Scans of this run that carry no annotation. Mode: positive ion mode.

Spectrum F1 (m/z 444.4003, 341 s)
427.3814:100%, 185.1174:82%, 297.2389:18%, 139.1124:16%, 203.1194:13%, 165.0909:12%, 427.3024:9%, 121.1054:6%, 149.1263:4%, 315.2660:4%, 427.2567:4%, 119.0868:3%, 178.0864:3%, 151.0759:3%, 95.0878:3%, 121.0974:2%, 107.0909:2%, 67.0562:2%, 171.1057:2%, 166.0753:2%, 361.1930:2%, 315.1767:2%

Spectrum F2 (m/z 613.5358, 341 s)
493.5003:100%, 475.4801:64%, 613.5416:53%, 457.4830:33%, 521.4874:26%, 531.3823:18%, 578.4940:16%, 595.5518:13%, 577.5574:12%, 577.5070:11%, 595.5242:8%, 577.5244:8%, 531.4230:6%, 349.3390:5%, 325.3048:5%, 223.1500:4%, 85.1074:4%, 595.5009:3%, 321.3140:2%, 265.2548:2%

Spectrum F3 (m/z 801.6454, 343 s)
219.1747:100%, 784.5262:17%, 801.6476:9%, 184.0737:3%, 728.4619:2%

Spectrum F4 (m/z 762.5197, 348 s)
577.5173:100%, 621.4897:37%, 184.0727:31%, 704.5216:5%, 704.5853:4%, 617.1870:3%, 615.1907:2%

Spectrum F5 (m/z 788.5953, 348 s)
730.5380:100%, 603.5347:20%, 184.0730:14%, 647.5055:3%

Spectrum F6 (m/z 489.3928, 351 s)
489.3962:100%, 429.3745:88%, 177.0925:18%, 165.0881:6%, 411.3554:6%, 359.2966:5%, 137.0965:5%, 191.1456:5%, 131.0904:4%, 177.1310:4%, 383.3704:4%, 121.1057:3%, 331.2676:3%, 99.0969:3%, 303.2362:3%, 57.0702:3%, 149.0997:3%, 131.0814:3%, 233.1576:2%, 401.3817:2%, 201.1617:2%, 345.2837:2%, 191.1092:2%, 317.2504:2%, 163.0750:2%, 277.2905:2%

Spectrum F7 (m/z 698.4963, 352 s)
698.5048:100%, 681.4669:72%, 638.1590:44%, 413.3207:40%, 264.2677:27%, 518.4919:24%, 529.3945:23%, 547.3864:21%, 521.1319:19%, 547.4073:17%, 638.1370:16%, 119.0857:14%, 515.4589:12%, 639.4685:11%, 594.1588:10%, 267.2635:6%, 246.0781:5%, 594.1829:4%, 515.4349:4%, 135.0745:3%, 95.0890:2%

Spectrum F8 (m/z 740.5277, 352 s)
184.0718:100%, 725.5557:82%, 599.4971:82%, 703.5757:71%, 557.5044:35%, 725.5255:29%, 666.4830:28%, 625.5319:27%, 681.4263:22%, 598.5085:17%, 542.4959:16%, 723.5683:15%, 681.5298:14%, 556.5241:13%, 704.5944:11%, 185.0728:11%, 666.4463:11%, 625.5063:10%, 557.5251:10%, 542.4844:10%, 703.5364:7%, 726.5418:6%, 681.4587:5%, 312.2785:5%, 59.0620:4%

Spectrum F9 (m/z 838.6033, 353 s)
780.5524:100%, 838.5980:27%, 184.0715:11%, 653.5424:11%

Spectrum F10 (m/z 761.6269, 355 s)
703.5743:100%, 184.0734:25%, 761.6262:16%

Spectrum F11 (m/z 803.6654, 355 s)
803.6548:100%, 703.5728:83%, 744.4649:53%, 184.0729:50%, 620.4742:43%, 704.5790:13%, 741.5243:10%, 219.1743:8%, 619.4727:6%, 413.2649:5%, 220.1766:5%, 503.2943:4%, 684.4425:4%, 785.5983:3%, 781.5662:3%, 444.2135:3%

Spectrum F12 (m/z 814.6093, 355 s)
756.5532:100%, 629.5424:36%, 184.0734:14%, 628.5392:6%, 627.5367:4%

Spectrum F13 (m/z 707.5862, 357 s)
707.5848:100%, 184.0730:16%, 186.0774:12%, 185.0759:10%, 187.0806:3%, 689.5969:1%, 188.0818:1%, 705.3226:1%, 705.5663:1%

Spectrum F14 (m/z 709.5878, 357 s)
709.5820:100%, 650.5076:30%, 526.5193:13%, 520.5045:2%, 185.0772:1%, 264.2613:1%, 186.0794:1%, 502.4873:1%, 184.0739:1%, 496.5188:1%

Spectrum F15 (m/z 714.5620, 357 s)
703.5735:100%, 714.5519:54%, 184.0733:40%, 666.4840:39%, 573.4849:26%, 542.4905:22%, 704.5745:15%, 599.5074:3%, 520.5055:3%, 543.4997:3%, 502.4967:3%, 685.5532:3%, 667.4998:2%

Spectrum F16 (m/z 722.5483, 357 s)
722.5468:100%, 520.5081:7%, 693.0099:6%, 502.4966:6%, 693.5154:4%, 682.4460:3%, 462.7949:1%, 503.4924:1%, 521.5140:1%, 184.0708:1%, 280.2665:1%, 617.1927:1%, 264.2716:1%, 581.4814:1%, 656.4459:1%, 346.0128:1%, 652.4434:1%

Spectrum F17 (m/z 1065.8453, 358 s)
703.5739:100%, 725.5558:52%, 1065.8459:49%, 184.0727:13%, 704.5721:11%, 666.4872:11%, 726.5560:4%, 542.4901:3%

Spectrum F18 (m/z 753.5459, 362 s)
725.5573:100%, 184.0731:80%, 703.5709:73%, 694.4544:19%, 666.4788:17%, 570.4520:17%, 726.5550:15%, 542.4927:14%, 694.5031:14%, 745.4818:13%, 706.5447:10%, 672.2476:10%, 704.5729:7%, 621.4834:7%, 595.4658:6%, 728.5521:6%, 570.5082:6%, 569.5172:5%, 727.5484:5%, 619.4710:5%, 599.4995:5%, 544.4971:4%, 721.4755:4%, 736.5442:4%, 718.3176:4%, 502.3377:4%, 732.0010:4%, 548.4750:4%, 667.4620:4%, 720.4781:4%, 667.5002:4%, 547.4613:4%, 693.4954:4%, 569.4644:3%, 736.5696:3%, 146.9827:3%

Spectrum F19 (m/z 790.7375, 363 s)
782.5669:100%, 369.3518:58%, 184.0737:33%, 607.4692:22%, 404.3882:21%, 703.5750:21%, 731.4622:20%, 649.5219:11%, 605.5413:9%, 783.5702:8%, 757.5562:6%, 756.5507:6%, 780.5553:6%, 781.5582:6%, 776.5797:4%, 790.7396:2%

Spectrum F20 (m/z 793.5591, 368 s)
706.5375:100%, 793.5566:56%, 782.5687:31%, 184.0737:24%, 783.5709:4%, 621.4866:4%, 745.4875:3%, 779.5448:3%

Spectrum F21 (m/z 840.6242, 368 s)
782.5678:100%, 840.6181:26%, 184.0732:11%

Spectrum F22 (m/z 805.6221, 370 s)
805.6171:100%, 184.0736:27%, 746.4802:7%, 782.5715:6%, 622.4896:5%, 621.4833:1%, 745.4739:1%, 783.5702:1%, 769.4813:1%, 706.5377:1%, 600.5029:1%, 787.6099:1%, 645.4884:1%, 125.0005:1%

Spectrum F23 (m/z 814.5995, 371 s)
806.5676:100%, 629.5492:29%, 184.0733:13%, 756.5540:3%

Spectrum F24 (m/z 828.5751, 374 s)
769.4773:100%, 645.4847:86%, 623.4991:11%, 806.5662:3%, 146.9820:3%

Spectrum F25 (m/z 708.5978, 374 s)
708.5926:100%, 184.0726:33%, 185.0753:15%, 186.0760:9%, 124.9995:1%, 187.0782:1%

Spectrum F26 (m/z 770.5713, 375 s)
770.5684:100%, 581.5407:63%, 184.0732:20%, 580.5370:13%, 579.5352:9%, 753.5537:6%, 717.5873:2%

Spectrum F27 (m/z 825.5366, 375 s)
825.5384:100%, 807.5703:22%, 184.0745:7%, 806.5350:6%, 478.3356:5%, 697.4321:4%, 550.3305:4%, 550.3625:3%, 785.4529:2%, 782.5521:2%, 806.5676:2%, 478.3122:2%, 796.0201:2%, 785.4825:2%, 766.5474:1%, 661.4297:1%, 623.5131:1%, 551.3400:1%, 806.6098:1%, 642.5198:1%, 623.4992:1%, 124.9971:1%, 227.0266:1%, 808.5892:1%

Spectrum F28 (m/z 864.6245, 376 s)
806.5673:100%, 864.6195:22%, 184.0730:10%

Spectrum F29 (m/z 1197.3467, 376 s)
806.5651:100%, 782.5622:54%, 1197.3336:15%, 804.5521:14%, 805.5536:14%, 783.5689:12%, 807.5716:12%, 829.5551:9%, 184.0731:7%, 828.5537:7%, 784.5773:3%

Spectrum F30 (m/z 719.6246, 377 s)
184.0734:100%, 185.0764:36%, 186.0778:15%, 701.5855:5%, 125.0001:3%

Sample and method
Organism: Homo sapiens
Material: postmortem serum
Clinical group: Sudden Infant Death Syndrome
Method: positive mode
Project: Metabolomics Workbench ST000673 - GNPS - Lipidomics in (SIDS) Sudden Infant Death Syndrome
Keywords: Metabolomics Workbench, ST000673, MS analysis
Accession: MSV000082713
